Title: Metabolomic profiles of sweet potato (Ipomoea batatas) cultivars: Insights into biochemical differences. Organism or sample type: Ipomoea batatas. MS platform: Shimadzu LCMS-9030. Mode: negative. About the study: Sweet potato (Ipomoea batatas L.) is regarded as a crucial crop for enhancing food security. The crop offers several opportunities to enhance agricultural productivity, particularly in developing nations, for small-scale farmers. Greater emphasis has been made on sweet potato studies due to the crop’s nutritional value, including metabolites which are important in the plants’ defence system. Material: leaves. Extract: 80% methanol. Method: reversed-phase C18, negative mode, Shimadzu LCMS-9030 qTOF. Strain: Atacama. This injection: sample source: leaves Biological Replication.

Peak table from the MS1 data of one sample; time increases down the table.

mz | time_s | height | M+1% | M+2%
655.155 | 222 | 1.1e3 | - | -
652.184 | 222 | 1.0e3 | - | -
979.235 | 223 | 3.9e3 | 54 | -
901.236 | 223 | 2.0e3 | - | -
465.104 | 223 | 1.7e3 | - | -
283.086 | 223 | 1.4e3 | - | -
281.139 | 223 | 1.4e3 | - | -
207.051 | 223 | 1.3e3 | - | -
739.149 | 223 | 1.2e3 | - | -
468.163 | 223 | 1.1e3 | - | -
203.092 | 223 | 3.9e3 | - | -
707.127 | 223 | 3.0e3 | 52 | -
991.205 | 223 | 1.9e3 | 47 | -
737.192 | 223 | 1.6e3 | - | -
757.198 | 223 | 1.5e3 | 75 | -
874.233 | 223 | 2.7e3 | 63 | -
999.221 | 223 | 2.6e3 | - | -
897.210 | 223 | 2.5e3 | 55 | -
427.125 | 223 | 1.7e3 | - | -
517.233 | 223 | 1.6e3 | - | -
587.106 | 223 | 1.6e3 | 51 | -
995.259 | 223 | 1.4e3 | - | -
842.173 | 223 | 1.2e3 | - | -
929.237 | 223 | 1.2e3 | - | -
818.182 | 223 | 1.0e3 | - | -
753.300 | 223 | 1.0e3 | - | -
375.131 | 223 | 2.5e3 | - | -
421.137 | 223 | 2.5e3 | - | -
895.203 | 223 | 2.0e3 | 58 | -
527.122 | 223 | 1.8e3 | - | -
961.223 | 223 | 1.6e3 | - | -
621.146 | 223 | 1.6e3 | - | -
855.196 | 223 | 1.4e3 | - | -
423.162 | 223 | 1.3e3 | - | -
463.256 | 223 | 1.3e3 | - | -
429.178 | 223 | 1.2e3 | - | -
655.146 | 223 | 1.2e3 | - | -
651.149 | 223 | 1.1e3 | - | -
343.087 | 223 | 1.1e3 | - | -
652.179 | 223 | 9.7e2 | - | -
543.080 | 224 | 1.9e3 | - | -
557.098 | 224 | 1.7e3 | - | -
653.172 | 224 | 1.6e3 | - | -
624.922 | 224 | 1.3e3 | - | -
767.201 | 224 | 1.2e3 | - | -
559.113 | 224 | 1.2e3 | - | -
338.096 | 224 | 1.1e3 | - | -
756.190 | 224 | 1.1e3 | - | -
720.158 | 224 | 1.1e3 | - | -
491.121 | 224 | 2.6e3 | 40 | -
483.117 | 224 | 2.3e3 | 31 | -
573.057 | 224 | 1.8e3 | - | -
931.252 | 224 | 1.7e3 | - | -
741.172 | 224 | 1.5e3 | - | -
486.135 | 224 | 1.5e3 | - | -
779.205 | 224 | 1.5e3 | - | -
963.239 | 224 | 1.5e3 | - | -
792.168 | 224 | 1.4e3 | 73 | -
247.082 | 224 | 1.3e3 | - | -
563.178 | 224 | 1.2e3 | - | -
495.174 | 224 | 1.1e3 | - | -
528.111 | 224 | 1.1e3 | - | -
689.135 | 224 | 1.1e3 | - | -
529.157 | 224 | 1.0e3 | - | -
353.052 | 224 | 1.0e3 | - | -
837.229 | 224 | 3.3e3 | 61 | 45
365.091 | 224 | 2.1e3 | - | -
522.128 | 224 | 1.8e3 | - | -
553.207 | 224 | 1.8e3 | - | -
565.249 | 224 | 1.4e3 | - | -
659.127 | 224 | 1.3e3 | - | -
803.189 | 224 | 1.3e3 | - | -
843.195 | 224 | 1.3e3 | - | -
521.100 | 224 | 1.3e3 | - | -
727.180 | 224 | 1.1e3 | - | -
668.157 | 224 | 9.7e2 | - | -
977.203 | 224 | 3.8e3 | 54 | -
421.165 | 224 | 3.7e3 | - | -
313.072 | 224 | 3.7e3 | 20 | -
613.124 | 224 | 2.4e3 | - | -
692.155 | 224 | 2.1e3 | - | -
548.150 | 224 | 1.6e3 | - | -
708.165 | 224 | 1.6e3 | - | -
547.631 | 224 | 1.4e3 | - | -
601.175 | 224 | 1.4e3 | - | -
724.060 | 224 | 1.2e3 | - | -
983.214 | 224 | 1.1e3 | - | -
495.245 | 224 | 1.1e3 | - | -
495.112 | 224 | 1.0e3 | - | -
455.105 | 224 | 9.7e2 | - | -
663.121 | 225 | 3.7e3 | 40 | -
635.163 | 225 | 3.3e3 | 47 | 30
530.124 | 225 | 2.1e3 | - | -
546.131 | 225 | 1.9e3 | - | -
503.122 | 225 | 1.5e3 | - | -
471.073 | 225 | 1.3e3 | - | -
549.126 | 225 | 1.2e3 | - | -
544.121 | 225 | 1.1e3 | - | -
608.138 | 225 | 1.1e3 | - | -
411.040 | 225 | 1.0e3 | - | -
